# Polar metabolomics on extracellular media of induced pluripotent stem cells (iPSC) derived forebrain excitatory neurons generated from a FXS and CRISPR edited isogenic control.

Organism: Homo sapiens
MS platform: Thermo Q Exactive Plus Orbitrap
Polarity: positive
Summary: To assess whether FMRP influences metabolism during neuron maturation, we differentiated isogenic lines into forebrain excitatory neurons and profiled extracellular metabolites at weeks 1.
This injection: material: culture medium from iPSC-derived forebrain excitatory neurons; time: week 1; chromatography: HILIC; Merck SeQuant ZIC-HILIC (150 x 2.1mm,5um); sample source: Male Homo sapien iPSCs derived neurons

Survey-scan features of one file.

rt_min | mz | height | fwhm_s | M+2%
7.38 | 294.032 | 3.6e4 | 9 | -
7.40 | 199.083 | 1.9e5 | 10 | -
7.40 | 212.082 | 8.0e4 | 22 | -
7.40 | 292.036 | 7.5e4 | 16 | -
7.40 | 172.060 | 6.3e4 | 20 | -
7.40 | 123.044 | 5.1e4 | 17 | -
7.40 | 183.149 | 5.0e4 | 51 | -
7.40 | 168.113 | 5.0e4 | 23 | -
7.40 | 173.916 | 4.9e4 | 20 | -
7.40 | 149.071 | 4.6e4 | 48 | -
7.40 | 109.101 | 4.6e4 | 27 | -
7.40 | 128.144 | 3.7e4 | 16 | -
7.40 | 174.957 | 3.5e4 | 14 | -
7.40 | 105.111 | 3.2e4 | 16 | -
7.40 | 232.169 | 3.0e4 | 17 | -
7.40 | 144.081 | 2.4e4 | 9 | -
7.40 | 145.076 | 2.3e4 | 9 | -
7.43 | 255.101 | 3.4e5 | 12 | -
7.43 | 148.097 | 1.4e5 | 185 | -
7.43 | 212.105 | 1.0e5 | 19 | -
7.43 | 171.138 | 4.2e4 | 16 | -
7.43 | 178.086 | 2.6e4 | 12 | -
7.43 | 147.085 | 2.5e4 | 10 | -
7.45 | 144.102 | 2.4e5 | 53 | -
7.45 | 97.040 | 4.4e4 | 41 | -
7.47 | 181.061 | 3.2e5 | 12 | -
7.47 | 141.006 | 6.5e4 | 26 | -
7.47 | 184.030 | 5.6e4 | 22 | -
7.47 | 108.081 | 3.9e4 | 12 | -
7.47 | 194.081 | 2.8e4 | 13 | -
7.50 | 124.087 | 2.9e5 | 10 | -
7.50 | 169.074 | 1.8e5 | 10 | -
7.50 | 319.093 | 1.7e5 | 13 | -
7.50 | 118.082 | 1.3e5 | 20 | -
7.50 | 316.100 | 1.1e5 | 14 | -
7.50 | 182.033 | 9.0e4 | 28 | -
7.50 | 341.075 | 7.7e4 | 10 | -
7.50 | 200.962 | 4.5e4 | 10 | -
7.50 | 215.158 | 4.0e4 | 17 | -
7.50 | 156.981 | 3.7e4 | 20 | -
7.52 | 80.948 | 2.0e5 | 28 | -
7.52 | 402.148 | 1.5e5 | 12 | -
7.52 | 258.097 | 1.5e5 | 10 | -
7.52 | 212.104 | 1.3e5 | 19 | -
7.52 | 362.155 | 1.0e5 | 13 | -
7.52 | 313.176 | 8.7e4 | 58 | -
7.52 | 170.117 | 6.4e4 | 33 | -
7.52 | 338.082 | 5.5e4 | 12 | -
7.52 | 240.086 | 5.1e4 | 19 | -
7.52 | 137.059 | 4.1e4 | 13 | -
7.52 | 115.958 | 3.8e4 | 19 | -
7.52 | 225.124 | 3.2e4 | 12 | -
7.52 | 233.872 | 3.2e4 | 14 | -
7.52 | 326.280 | 2.7e4 | 13 | -
7.55 | 248.113 | 2.3e5 | 13 | -
7.55 | 260.124 | 1.6e5 | 13 | -
7.55 | 230.102 | 1.2e5 | 12 | -
7.55 | 186.112 | 1.1e5 | 49 | -
7.55 | 383.217 | 8.4e4 | 38 | -
7.55 | 137.071 | 7.1e4 | 95 | -
7.55 | 168.102 | 4.6e4 | 19 | -
7.55 | 297.159 | 4.4e4 | 22 | -
7.55 | 166.061 | 2.9e4 | 12 | -
7.55 | 205.086 | 2.9e4 | 13 | -
7.55 | 73.529 | 2.9e4 | 6 | -
7.55 | 234.149 | 2.8e4 | 16 | -
7.57 | 156.984 | 3.3e5 | 22 | -
7.57 | 116.075 | 2.5e5 | 6 | -
7.57 | 470.144 | 1.8e5 | 14 | -
7.57 | 118.076 | 1.8e5 | 9 | -
7.57 | 117.068 | 1.7e5 | 6 | -
7.57 | 205.097 | 1.1e5 | 16 | -
7.57 | 240.142 | 8.3e4 | 23 | -
7.57 | 241.102 | 7.2e4 | 17 | -
7.57 | 133.076 | 6.7e4 | 38 | -
7.57 | 308.134 | 6.1e4 | 14 | -
7.57 | 342.118 | 5.2e4 | 7 | -
7.57 | 717.060 | 5.2e4 | 9 | -
7.57 | 709.072 | 5.1e4 | 10 | -
7.57 | 152.057 | 4.8e4 | 26 | -
7.57 | 115.050 | 4.1e4 | 38 | -
7.57 | 212.064 | 4.1e4 | 13 | -
7.57 | 100.051 | 3.8e4 | 12 | -
7.57 | 116.090 | 3.7e4 | 16 | -
7.57 | 228.123 | 3.7e4 | 6 | -
7.57 | 175.090 | 2.8e4 | 9 | -
7.60 | 198.011 | 2.4e5 | 20 | -
7.60 | 340.047 | 8.8e4 | 10 | -
7.60 | 711.069 | 7.3e4 | 13 | -
7.60 | 715.063 | 7.0e4 | 10 | -
7.60 | 336.053 | 6.5e4 | 10 | -
7.60 | 497.059 | 6.0e4 | 10 | -
7.60 | 177.043 | 5.7e4 | 10 | -
7.60 | 353.207 | 5.2e4 | 43 | -
7.60 | 198.965 | 4.8e4 | 20 | -
7.60 | 194.010 | 4.4e4 | 14 | -
7.60 | 149.096 | 4.2e4 | 39 | -
7.60 | 175.913 | 4.1e4 | 20 | -
7.60 | 200.165 | 3.5e4 | 10 | -
7.60 | 179.040 | 3.3e4 | 12 | -
